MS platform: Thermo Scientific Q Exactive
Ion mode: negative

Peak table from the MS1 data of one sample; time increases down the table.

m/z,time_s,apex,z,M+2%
694.003,872,2.7e5,-,-
920.000,873,9.3e5,-,-
715.498,873,8.1e5,-,-
674.495,873,6.4e5,-,-
569.004,873,6.1e5,-,-
686.476,873,5.2e5,-,-
920.503,873,4.8e5,-,-
227.086,873,3.9e5,-,-
763.984,873,3.6e5,-,-
779.959,873,3.0e5,-,-
902.961,873,2.1e5,-,-
570.092,874,8.3e5,-,-
444.984,874,8.0e5,-,-
856.977,874,6.8e5,-,-
444.041,874,5.1e5,-,-
548.026,874,4.8e5,-,-
814.017,874,4.6e5,-,-
887.029,874,4.0e5,-,-
820.961,874,3.7e5,-,-
144.024,874,3.6e5,-,-
140.982,874,3.5e5,-,-
630.029,874,3.2e5,-,-
318.068,874,1.8e5,-,-
938.978,874,1.6e5,-,-
97.345,874,1.4e5,-,-
844.960,874,1.3e5,-,-
362.038,874,1.3e5,-,-
920.083,876,8.2e5,-,-
82.003,876,6.4e5,-,-
122.985,876,5.6e5,-,-
286.991,876,3.8e5,-,-
817.508,876,3.6e5,-,-
798.003,876,1.9e5,-,-
809.982,876,1.2e5,-,-
977.019,877,4.5e5,-,-
526.044,877,3.4e5,-,-
466.023,877,1.8e5,-,-
488.088,879,4.5e5,-,-
780.500,879,3.4e5,-,-
918.980,879,3.4e5,-,-
570.007,879,3.3e5,-,-
839.004,879,3.2e5,-,-
652.961,879,2.8e5,-,-
674.996,879,2.7e5,-,-
537.015,880,6.4e5,-,-
776.007,880,3.3e5,-,-
849.980,881,9.0e5,-,-
890.980,881,5.6e5,-,-
805.027,881,5.1e5,-,-
944.007,881,4.5e5,-,-
608.990,881,3.7e5,-,-
646.017,881,1.4e5,-,-
879.002,883,8.9e5,2,-
468.713,883,8.7e5,-,-
143.023,883,8.5e5,-,-
645.475,883,6.0e5,-,-
809.482,883,5.4e5,-,-
728.020,883,5.3e5,-,-
931.982,883,4.8e5,-,-
550.630,883,4.8e5,-,-
735.006,883,3.8e5,-,-
905.008,883,3.1e5,-,-
858.010,883,2.9e5,-,-
836.978,883,1.8e5,-,-
197.048,883,1.7e5,-,-
768.480,884,4.9e5,-,-
674.538,885,7.2e5,-,-
838.501,885,7.2e5,-,-
472.036,885,6.7e5,-,-
550.611,885,6.2e5,-,-
698.498,885,5.5e5,-,-
533.991,885,5.4e5,-,-
851.024,885,5.3e5,-,-
657.497,885,4.6e5,-,-
764.025,885,4.4e5,-,-
961.503,885,4.0e5,-,-
723.025,885,3.8e5,-,-
226.027,885,3.4e5,-,-
576.997,885,1.9e5,-,-
921.003,885,1.8e5,-,-
703.010,887,6.6e5,-,-
823.007,887,4.5e5,-,-
604.515,887,4.3e5,-,-
733.013,887,3.8e5,-,-
928.029,887,3.8e5,-,-
714.435,887,3.2e5,-,-
305.857,887,3.1e5,-,-
633.536,888,5.1e5,-,-
972.982,888,3.8e5,-,-
97.026,888,3.0e5,-,-
128.004,888,1.7e5,-,-
817.009,889,4.0e5,-,-
138.020,889,3.5e5,-,-
388.272,889,3.1e5,-,-
180.037,889,1.8e5,-,-
791.980,889,1.4e5,-,-
246.980,891,4.5e5,-,-
778.990,891,3.0e5,-,-
880.545,891,1.7e5,-,-
388.277,891,1.6e5,-,-
